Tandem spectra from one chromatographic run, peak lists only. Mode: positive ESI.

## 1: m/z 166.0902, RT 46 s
[120.082 ... 1000 | 121.086 ... 36 | 149.061 ... 52 | 166.087 ... 905]

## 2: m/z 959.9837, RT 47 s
[298.824 ... 45 | 321.869 ... 105 | 371.913 ... 96 | 446.002 ... 127 | 503.828 ... 129 | 582.276 ... 87 | 614.288 ... 47 | 667.793 ... 38 | 668.951 ... 27 | 783.014 ... 120 | 827.295 ... 80 | 836.121 ... 100 | 921.671 ... 76 | 950.459 ... 76 | 956.046 ... 100 | 957.991 ... 80 | 959.981 ... 1000]

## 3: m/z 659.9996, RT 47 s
[188.064 ... 531 | 203.063 ... 143 | 223.057 ... 563 | 290.338 ... 579 | 371.844 ... 262 | 404.067 ... 421 | 440.924 ... 222 | 482.883 ... 468 | 501.191 ... 1000 | 579.937 ... 357 | 598.723 ... 706]

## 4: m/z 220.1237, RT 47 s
[90.057 ... 531 | 98.026 ... 180 | 115.890 ... 166 | 115.934 ... 71 | 116.032 ... 223 | 124.078 ... 447 | 147.067 ... 142 | 156.102 ... 117 | 166.089 ... 169 | 184.099 ... 602 | 187.068 ... 68 | 202.107 ... 1000 | 214.864 ... 38]

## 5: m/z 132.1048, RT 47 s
[86.098 ... 678 | 87.105 ... 22 | 113.966 ... 152 | 132.103 ... 1000]

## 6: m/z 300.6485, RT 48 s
[86.060 ... 171 | 152.031 ... 120 | 158.086 ... 185 | 159.089 ... 196 | 176.090 ... 293 | 186.091 ... 266 | 187.089 ... 194 | 204.103 ... 140 | 210.118 ... 167 | 218.028 ... 158 | 221.059 ... 1000 | 222.069 ... 193 | 223.059 ... 126 | 226.988 ... 187 | 246.071 ... 124 | 246.124 ... 200 | 263.166 ... 196 | 280.068 ... 156]

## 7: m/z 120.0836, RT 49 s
[102.056 ... 104 | 103.057 ... 285 | 120.083 ... 1000]

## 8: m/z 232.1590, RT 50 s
[85.030 ... 1000 | 146.045 ... 350 | 168.929 ... 196 | 173.082 ... 231 | 226.876 ... 262]

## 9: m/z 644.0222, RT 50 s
[180.908 ... 931 | 264.086 ... 721 | 339.224 ... 128 | 355.401 ... 791 | 407.954 ... 640 | 424.159 ... 535 | 424.979 ... 663 | 452.789 ... 896 | 462.757 ... 1000 | 465.864 ... 721 | 483.176 ... 919 | 528.905 ... 372 | 540.260 ... 663 | 557.871 ... 977 | 591.944 ... 803 | 601.265 ... 698]

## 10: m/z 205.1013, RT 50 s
[118.068 ... 40 | 144.083 ... 70 | 146.060 ... 70 | 147.068 ... 56 | 188.072 ... 1000 | 189.076 ... 124 | 205.100 ... 164]

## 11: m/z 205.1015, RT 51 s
[144.081 ... 52 | 146.062 ... 360 | 159.091 ... 58 | 170.061 ... 102 | 188.072 ... 1000 | 189.075 ... 46 | 205.098 ... 314]

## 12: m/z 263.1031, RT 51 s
[128.066 ... 419 | 134.014 ... 162 | 183.033 ... 641 | 188.070 ... 692 | 203.099 ... 650 | 205.093 ... 1000 | 223.065 ... 769 | 232.077 ... 402]

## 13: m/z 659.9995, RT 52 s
[227.072 ... 55 | 249.060 ... 1000 | 303.015 ... 193 | 313.161 ... 244 | 384.116 ... 328 | 405.870 ... 193 | 436.076 ... 172 | 452.965 ... 244 | 456.993 ... 231 | 476.937 ... 332 | 542.067 ... 151 | 561.214 ... 46 | 562.035 ... 101 | 562.168 ... 101 | 582.278 ... 252 | 633.073 ... 181 | 659.994 ... 903]

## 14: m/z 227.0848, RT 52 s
[96.005 ... 716 | 169.053 ... 589 | 173.098 ... 1000 | 179.975 ... 255 | 209.105 ... 834]

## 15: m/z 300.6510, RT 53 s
[121.067 ... 115 | 142.935 ... 116 | 168.958 ... 137 | 176.091 ... 347 | 177.112 ... 144 | 186.090 ... 85 | 195.074 ... 107 | 204.095 ... 120 | 205.105 ... 107 | 216.062 ... 141 | 219.042 ... 148 | 220.042 ... 94 | 221.061 ... 1000 | 223.052 ... 268 | 240.245 ... 150 | 242.987 ... 124 | 282.018 ... 70]

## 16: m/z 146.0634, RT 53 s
[84.050 ... 114 | 85.096 ... 24 | 100.112 ... 154 | 118.065 ... 321 | 119.081 ... 129 | 130.050 ... 160 | 130.078 ... 225 | 146.061 ... 1000]

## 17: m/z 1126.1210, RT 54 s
[146.060 ... 64 | 188.071 ... 500 | 189.076 ... 60 | 205.097 ... 1000 | 206.101 ... 169 | 245.933 ... 30 | 789.977 ... 44 | 922.010 ... 334 | 923.006 ... 118 | 924.007 ... 36 | 944.000 ... 43]

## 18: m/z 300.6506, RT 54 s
[114.090 ... 54 | 130.090 ... 109 | 151.097 ... 94 | 186.093 ... 356 | 204.034 ... 133 | 221.062 ... 1000 | 221.115 ... 92 | 222.070 ... 147 | 223.054 ... 158 | 246.129 ... 226 | 263.148 ... 213 | 267.028 ... 112 | 292.141 ... 189 | 299.095 ... 110]

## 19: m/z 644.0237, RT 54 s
[132.092 ... 134 | 227.081 ... 1000 | 239.123 ... 330 | 255.116 ... 531 | 301.921 ... 302 | 412.091 ... 436 | 442.128 ... 358 | 453.151 ... 447 | 467.013 ... 296 | 501.941 ... 179 | 528.057 ... 274 | 566.338 ... 279]

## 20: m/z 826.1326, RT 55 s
[188.071 ... 276 | 205.100 ... 300 | 206.097 ... 44 | 372.946 ... 30 | 477.984 ... 40 | 539.999 ... 92 | 622.028 ... 1000 | 623.045 ... 118 | 624.028 ... 42 | 644.005 ... 55]

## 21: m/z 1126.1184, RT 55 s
[188.071 ... 557 | 189.074 ... 101 | 205.099 ... 1000 | 206.103 ... 110 | 677.985 ... 36 | 922.008 ... 423 | 923.013 ... 75 | 923.049 ... 75]

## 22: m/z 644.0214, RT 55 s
[97.894 ... 237 | 237.008 ... 421 | 249.063 ... 553 | 295.103 ... 539 | 300.843 ... 947 | 359.034 ... 855 | 392.056 ... 776 | 410.005 ... 605 | 429.083 ... 658 | 454.148 ... 750 | 463.110 ... 658 | 472.996 ... 1000 | 487.082 ... 697 | 537.019 ... 697]

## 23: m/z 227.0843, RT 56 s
[127.115 ... 75 | 146.961 ... 72 | 184.986 ... 40 | 186.958 ... 208 | 192.154 ... 36 | 204.971 ... 130 | 209.103 ... 88 | 227.082 ... 1000]

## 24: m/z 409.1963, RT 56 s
[101.061 ... 33 | 119.066 ... 33 | 146.061 ... 61 | 160.083 ... 39 | 188.070 ... 621 | 205.100 ... 1000 | 206.104 ... 124 | 227.086 ... 42]

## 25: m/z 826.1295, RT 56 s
[188.074 ... 160 | 205.099 ... 323 | 475.999 ... 45 | 559.011 ... 37 | 622.027 ... 1000 | 623.040 ... 51]

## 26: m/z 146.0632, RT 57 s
[108.992 ... 137 | 111.009 ... 258 | 118.066 ... 220 | 120.018 ... 56 | 144.069 ... 142 | 146.062 ... 1000]

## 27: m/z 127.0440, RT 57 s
[107.955 ... 202 | 127.042 ... 1000]

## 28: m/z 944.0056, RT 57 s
[188.063 ... 368 | 205.090 ... 176 | 243.050 ... 139 | 249.062 ... 215 | 343.138 ... 144 | 390.983 ... 163 | 483.036 ... 122 | 485.083 ... 154 | 500.046 ... 100 | 541.266 ... 159 | 582.269 ... 110 | 643.637 ... 283 | 644.024 ... 98 | 660.673 ... 156 | 708.058 ... 102 | 803.019 ... 90 | 807.063 ... 151 | 944.003 ... 1000]

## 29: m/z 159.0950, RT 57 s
[97.083 ... 692 | 100.075 ... 231 | 110.143 ... 519 | 131.972 ... 1000 | 132.087 ... 654 | 141.095 ... 1000 | 141.955 ... 375]

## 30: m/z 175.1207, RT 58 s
[113.057 ... 820 | 130.105 ... 820 | 144.968 ... 730 | 151.940 ... 1000 | 153.958 ... 888 | 159.051 ... 775 | 159.086 ... 775]

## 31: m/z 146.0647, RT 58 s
[117.054 ... 57 | 118.068 ... 104 | 119.069 ... 64 | 126.988 ... 70 | 130.054 ... 106 | 130.088 ... 67 | 146.062 ... 1000]

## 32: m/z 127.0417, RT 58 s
[108.039 ... 166 | 127.039 ... 1000]

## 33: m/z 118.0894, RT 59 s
[118.064 ... 337 | 118.088 ... 1000]

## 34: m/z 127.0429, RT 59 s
[98.190 ... 147 | 127.040 ... 1000]

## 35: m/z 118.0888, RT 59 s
[79.007 ... 187 | 100.078 ... 96 | 101.097 ... 129 | 118.087 ... 1000]

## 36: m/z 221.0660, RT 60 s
[153.961 ... 526 | 183.915 ... 664 | 185.080 ... 612 | 186.092 ... 1000 | 192.003 ... 457]

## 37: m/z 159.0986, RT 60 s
[85.063 ... 201 | 101.065 ... 182 | 128.954 ... 113 | 131.970 ... 301 | 132.079 ... 149 | 141.960 ... 439 | 143.824 ... 86 | 159.096 ... 1000]

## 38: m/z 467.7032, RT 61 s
[170.066 ... 96 | 176.096 ... 630 | 186.089 ... 172 | 188.072 ... 94 | 215.140 ... 93 | 228.115 ... 93 | 263.144 ... 342 | 279.054 ... 88 | 320.139 ... 105 | 331.211 ... 99 | 372.123 ... 93 | 379.180 ... 142 | 379.677 ... 117 | 421.198 ... 108 | 438.207 ... 241 | 458.691 ... 1000 | 459.186 ... 506 | 459.687 ... 88]

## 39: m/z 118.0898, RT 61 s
[101.029 ... 1000]

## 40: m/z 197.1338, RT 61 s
[118.695 ... 156 | 174.976 ... 201 | 197.130 ... 1000]

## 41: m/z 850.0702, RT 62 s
[227.083 ... 266 | 231.967 ... 168 | 258.964 ... 152 | 285.103 ... 178 | 291.185 ... 127 | 431.941 ... 223 | 463.141 ... 168 | 543.978 ... 176 | 563.956 ... 125 | 583.956 ... 127 | 644.001 ... 219 | 646.216 ... 164 | 655.991 ... 117 | 671.077 ... 180 | 702.220 ... 170 | 808.001 ... 1000 | 808.980 ... 234 | 810.022 ... 146]

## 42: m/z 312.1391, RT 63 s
[98.062 ... 43 | 99.046 ... 74 | 110.061 ... 51 | 114.039 ... 69 | 158.081 ... 87 | 160.044 ... 1000 | 161.046 ... 84 | 162.038 ... 42 | 176.093 ... 506 | 186.089 ... 61 | 217.063 ... 45 | 221.127 ... 53 | 246.122 ... 84 | 263.148 ... 201 | 299.130 ... 89 | 312.135 ... 156]

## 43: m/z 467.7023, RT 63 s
[86.060 ... 90 | 158.078 ... 93 | 176.093 ... 566 | 186.085 ... 160 | 218.105 ... 93 | 221.124 ... 185 | 229.095 ... 121 | 245.129 ... 97 | 246.120 ... 297 | 263.147 ... 539 | 264.153 ... 145 | 302.125 ... 86 | 320.134 ... 232 | 379.173 ... 130 | 438.207 ... 205 | 458.692 ... 1000 | 459.186 ... 392 | 459.685 ... 201]

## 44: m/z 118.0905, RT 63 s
[110.985 ... 193 | 118.090 ... 1000]

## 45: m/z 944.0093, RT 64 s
[113.058 ... 142 | 176.086 ... 217 | 188.062 ... 212 | 222.879 ... 178 | 227.078 ... 147 | 229.089 ... 207 | 249.058 ... 129 | 267.976 ... 132 | 281.150 ... 196 | 460.971 ... 140 | 474.975 ... 183 | 638.670 ... 220 | 658.143 ... 163 | 687.819 ... 152 | 814.049 ... 155 | 845.863 ... 160 | 942.043 ... 142 | 944.003 ... 1000]

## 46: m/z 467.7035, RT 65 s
[158.084 ... 89 | 176.093 ... 451 | 186.086 ... 131 | 204.101 ... 74 | 217.096 ... 92 | 221.124 ... 62 | 245.136 ... 99 | 246.123 ... 162 | 263.147 ... 278 | 264.147 ... 108 | 379.173 ... 270 | 379.682 ... 106 | 438.212 ... 204 | 458.690 ... 1000 | 459.194 ... 590 | 459.682 ... 183 | 460.192 ... 100 | 460.696 ... 78]

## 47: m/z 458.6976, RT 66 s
[144.083 ... 177 | 160.041 ... 173 | 168.074 ... 141 | 169.069 ... 216 | 176.096 ... 1000 | 178.094 ... 162 | 217.099 ... 162 | 246.122 ... 143 | 286.123 ... 152 | 304.071 ... 175 | 354.186 ... 145 | 379.175 ... 167 | 379.662 ... 188 | 380.178 ... 212 | 388.968 ... 130 | 421.180 ... 162 | 435.202 ... 139 | 451.693 ... 156]

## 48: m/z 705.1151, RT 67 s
[84.083 ... 1000 | 85.083 ... 200 | 164.916 ... 166 | 300.012 ... 141 | 325.018 ... 238 | 343.042 ... 139 | 413.997 ... 114 | 456.934 ... 129 | 458.697 ... 257 | 463.131 ... 114 | 471.137 ... 99 | 499.008 ... 102 | 499.076 ... 156 | 500.047 ... 94 | 569.049 ... 158 | 643.999 ... 161 | 645.025 ... 191 | 670.982 ... 136]

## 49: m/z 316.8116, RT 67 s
[85.034 ... 55 | 94.064 ... 57 | 99.047 ... 137 | 101.030 ... 77 | 112.078 ... 83 | 114.039 ... 167 | 158.071 ... 79 | 160.043 ... 1000 | 161.049 ... 95 | 176.094 ... 625 | 177.098 ... 61 | 186.095 ... 130 | 190.107 ... 148 | 221.124 ... 89 | 246.124 ... 280 | 263.146 ... 288 | 263.796 ... 62 | 299.123 ... 81]

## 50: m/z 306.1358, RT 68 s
[86.060 ... 149 | 98.059 ... 205 | 114.038 ... 239 | 116.076 ... 215 | 131.075 ... 200 | 144.069 ... 116 | 153.064 ... 125 | 160.043 ... 533 | 176.094 ... 1000 | 177.101 ... 176 | 179.103 ... 179 | 204.078 ... 135 | 217.063 ... 198 | 218.106 ... 137 | 246.118 ... 379 | 247.045 ... 116 | 261.058 ... 120 | 263.147 ... 212]

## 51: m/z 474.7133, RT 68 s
[176.092 ... 297 | 190.108 ... 243 | 199.087 ... 119 | 217.088 ... 123 | 221.126 ... 118 | 263.145 ... 396 | 265.149 ... 158 | 320.135 ... 178 | 379.682 ... 130 | 386.177 ... 113 | 407.198 ... 183 | 438.221 ... 140 | 458.686 ... 1000 | 459.179 ... 305 | 459.689 ... 110 | 460.174 ... 261 | 465.682 ... 224 | 466.194 ... 115]

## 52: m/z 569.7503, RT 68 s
[176.096 ... 235 | 186.089 ... 212 | 218.109 ... 54 | 221.128 ... 85 | 228.100 ... 55 | 245.128 ... 64 | 246.125 ... 73 | 263.146 ... 259 | 315.138 ... 60 | 379.161 ... 61 | 407.190 ... 97 | 438.212 ... 118 | 458.686 ... 1000 | 459.198 ... 391 | 459.704 ... 88 | 459.777 ... 57 | 467.695 ... 228 | 468.204 ... 135]

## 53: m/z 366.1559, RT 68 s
[127.076 ... 392 | 150.057 ... 273 | 160.045 ... 354 | 161.052 ... 426 | 176.091 ... 244 | 177.096 ... 234 | 186.081 ... 120 | 188.074 ... 1000 | 206.102 ... 397 | 221.117 ... 249 | 223.124 ... 426 | 229.114 ... 364 | 233.179 ... 383 | 245.138 ... 268 | 261.124 ... 297 | 264.163 ... 86 | 286.130 ... 268 | 343.089 ... 387]

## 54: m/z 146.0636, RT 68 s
[101.075 ... 101 | 117.058 ... 170 | 118.075 ... 234 | 126.834 ... 62 | 128.956 ... 83 | 129.057 ... 105 | 130.049 ... 231 | 130.091 ... 300 | 146.061 ... 1000]

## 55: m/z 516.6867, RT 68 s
[97.030 ... 209 | 114.035 ... 149 | 186.088 ... 143 | 205.089 ... 197 | 224.099 ... 175 | 246.124 ... 173 | 263.147 ... 269 | 272.092 ... 151 | 379.174 ... 307 | 407.057 ... 167 | 407.191 ... 165 | 438.200 ... 193 | 439.215 ... 217 | 458.691 ... 946 | 459.189 ... 1000 | 459.699 ... 275 | 467.692 ... 241 | 468.711 ... 155]

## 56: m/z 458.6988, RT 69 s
[94.063 ... 74 | 156.062 ... 65 | 160.043 ... 162 | 176.095 ... 401 | 186.093 ... 179 | 188.080 ... 134 | 203.114 ... 71 | 205.100 ... 63 | 207.960 ... 63 | 208.111 ... 79 | 245.137 ... 86 | 246.125 ... 97 | 263.145 ... 279 | 264.151 ... 69 | 379.177 ... 91 | 407.183 ... 130 | 438.201 ... 91 | 458.692 ... 1000]

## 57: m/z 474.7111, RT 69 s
[98.064 ... 89 | 176.092 ... 292 | 179.105 ... 108 | 245.139 ... 64 | 246.122 ... 90 | 263.147 ... 492 | 352.171 ... 70 | 379.169 ... 175 | 407.187 ... 71 | 438.213 ... 73 | 439.209 ... 143 | 440.215 ... 95 | 458.687 ... 1000 | 459.195 ... 407 | 459.691 ... 127 | 465.706 ... 77 | 466.190 ... 78 | 474.714 ... 66]

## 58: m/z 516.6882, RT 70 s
[97.030 ... 99 | 161.089 ... 119 | 176.094 ... 397 | 177.094 ... 92 | 188.097 ... 103 | 217.092 ... 184 | 246.138 ... 91 | 254.087 ... 84 | 263.148 ... 109 | 264.147 ... 86 | 292.105 ... 96 | 339.140 ... 104 | 458.688 ... 1000 | 458.894 ... 83 | 459.184 ... 432 | 459.690 ... 144 | 460.687 ... 91 | 478.677 ... 120]

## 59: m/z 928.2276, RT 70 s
[176.091 ... 363 | 228.118 ... 210 | 263.145 ... 262 | 308.268 ... 180 | 379.167 ... 230 | 407.188 ... 240 | 438.213 ... 240 | 458.691 ... 1000 | 459.191 ... 365 | 467.705 ... 327 | 468.199 ... 234 | 468.716 ... 307 | 477.653 ... 218 | 582.276 ... 337 | 597.248 ... 353 | 757.326 ... 190 | 923.995 ... 465 | 924.048 ... 176]

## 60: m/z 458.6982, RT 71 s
[110.062 ... 472 | 160.048 ... 844 | 176.090 ... 910 | 188.065 ... 472 | 206.100 ... 452 | 217.106 ... 377 | 229.101 ... 387 | 263.143 ... 648 | 302.115 ... 382 | 320.132 ... 467 | 330.129 ... 457 | 379.172 ... 588 | 379.671 ... 407 | 380.167 ... 402 | 389.171 ... 583 | 438.215 ... 1000 | 442.244 ... 402 | 449.698 ... 482]

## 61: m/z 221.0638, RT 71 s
[132.005 ... 36 | 134.074 ... 43 | 160.082 ... 26 | 167.100 ... 41 | 168.055 ... 37 | 185.087 ... 71 | 186.089 ... 173 | 205.095 ... 55 | 221.061 ... 1000]

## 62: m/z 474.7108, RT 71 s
[176.095 ... 332 | 179.109 ... 50 | 186.087 ... 121 | 204.092 ... 67 | 205.097 ... 61 | 221.117 ... 52 | 245.138 ... 49 | 246.117 ... 170 | 263.146 ... 207 | 379.171 ... 63 | 379.680 ... 97 | 407.187 ... 91 | 438.211 ... 158 | 439.212 ... 107 | 458.688 ... 1000 | 459.190 ... 473 | 459.695 ... 75 | 460.183 ... 51]

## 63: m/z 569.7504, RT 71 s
[106.064 ... 137 | 159.086 ... 162 | 160.043 ... 147 | 176.091 ... 339 | 186.092 ... 154 | 221.123 ... 141 | 246.120 ... 184 | 379.170 ... 231 | 379.693 ... 177 | 390.154 ... 227 | 407.211 ... 147 | 438.208 ... 336 | 458.691 ... 1000 | 459.195 ... 460 | 460.193 ... 164 | 467.700 ... 238 | 468.194 ... 174 | 468.710 ... 154]

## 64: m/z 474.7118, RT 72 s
[176.092 ... 320 | 177.088 ... 56 | 186.084 ... 90 | 188.069 ... 64 | 205.092 ... 67 | 246.122 ... 110 | 263.149 ... 304 | 290.120 ... 44 | 320.128 ... 51 | 352.154 ... 83 | 379.163 ... 61 | 379.680 ... 85 | 421.182 ... 67 | 438.214 ... 94 | 458.688 ... 1000 | 459.194 ... 366 | 459.689 ... 191 | 460.191 ... 65]

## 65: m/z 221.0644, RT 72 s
[108.044 ... 114 | 146.064 ... 76 | 185.081 ... 76 | 186.088 ... 134 | 205.107 ... 45 | 221.061 ... 1000]

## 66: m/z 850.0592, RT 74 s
[203.050 ... 126 | 227.080 ... 357 | 227.934 ... 90 | 231.124 ... 94 | 297.936 ... 89 | 451.953 ... 103 | 453.970 ... 122 | 523.001 ... 94 | 543.972 ... 183 | 563.963 ... 154 | 582.263 ... 98 | 603.089 ... 88 | 639.668 ... 86 | 675.990 ... 88 | 676.250 ... 106 | 808.001 ... 1000 | 809.011 ... 101 | 850.054 ... 108]

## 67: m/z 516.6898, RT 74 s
[99.046 ... 128 | 110.062 ... 161 | 176.087 ... 387 | 205.092 ... 232 | 206.098 ... 107 | 234.993 ... 142 | 265.020 ... 96 | 286.106 ... 122 | 289.042 ... 111 | 289.074 ... 131 | 355.191 ... 109 | 402.983 ... 155 | 417.167 ... 131 | 438.207 ... 207 | 458.699 ... 1000 | 459.191 ... 300 | 459.695 ... 152 | 467.702 ... 109]

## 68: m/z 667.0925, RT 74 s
[206.103 ... 73 | 263.157 ... 97 | 311.947 ... 81 | 387.096 ... 124 | 447.109 ... 84 | 459.851 ... 103 | 460.683 ... 134 | 470.170 ... 106 | 475.991 ... 87 | 477.982 ... 90 | 512.058 ... 100 | 518.823 ... 109 | 520.019 ... 113 | 540.015 ... 116 | 557.964 ... 93 | 622.032 ... 1000 | 623.027 ... 173 | 642.273 ... 110]

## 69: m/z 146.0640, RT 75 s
[83.060 ... 156 | 84.044 ... 291 | 118.066 ... 273 | 119.067 ... 171 | 130.053 ... 234 | 140.957 ... 366 | 146.060 ... 1000]

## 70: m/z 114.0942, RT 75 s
[97.030 ... 97 | 97.067 ... 162 | 114.094 ... 1000]

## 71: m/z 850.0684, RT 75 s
[227.929 ... 131 | 228.088 ... 159 | 236.967 ... 139 | 276.977 ... 187 | 317.936 ... 163 | 337.951 ... 153 | 348.076 ... 146 | 359.066 ... 165 | 359.934 ... 177 | 411.937 ... 294 | 510.901 ... 165 | 583.263 ... 148 | 589.323 ... 174 | 650.754 ... 152 | 683.843 ... 183 | 808.010 ... 1000 | 808.990 ... 266 | 850.059 ... 242]

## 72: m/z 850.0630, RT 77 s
[204.090 ... 230 | 227.085 ... 175 | 228.115 ... 172 | 319.940 ... 305 | 359.946 ... 169 | 513.611 ... 202 | 582.261 ... 177 | 583.967 ... 177 | 645.021 ... 222 | 684.928 ... 177 | 693.659 ... 205 | 699.564 ... 280 | 736.180 ... 294 | 808.004 ... 1000 | 809.006 ... 277 | 810.064 ... 310 | 811.266 ... 244 | 850.058 ... 787]

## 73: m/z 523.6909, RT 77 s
[127.068 ... 271 | 158.080 ... 290 | 169.082 ... 271 | 186.089 ... 191 | 205.106 ... 248 | 228.111 ... 478 | 232.130 ... 322 | 263.148 ... 506 | 265.132 ... 169 | 274.124 ... 226 | 379.193 ... 366 | 404.151 ... 204 | 458.689 ... 1000 | 459.206 ... 567 | 460.194 ... 264 | 474.735 ... 427 | 483.995 ... 201 | 498.498 ... 309]

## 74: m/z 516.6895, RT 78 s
[176.001 ... 243 | 193.065 ... 272 | 203.116 ... 285 | 228.150 ... 282 | 230.093 ... 272 | 246.127 ... 633 | 253.835 ... 325 | 263.115 ... 262 | 263.156 ... 577 | 307.105 ... 236 | 357.024 ... 243 | 379.682 ... 262 | 390.186 ... 298 | 407.188 ... 272 | 438.193 ... 315 | 458.690 ... 1000 | 459.186 ... 331 | 459.694 ... 387]

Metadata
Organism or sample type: Homo sapiens
MS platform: maXis
Preparation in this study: Extraction followed a lab SOP for saliva extraction; LC-MS/MS on a maXis instrument.
Study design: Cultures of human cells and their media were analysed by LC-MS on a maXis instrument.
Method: maXis
Material: cell culture
Study: Human cell cultures
Accession: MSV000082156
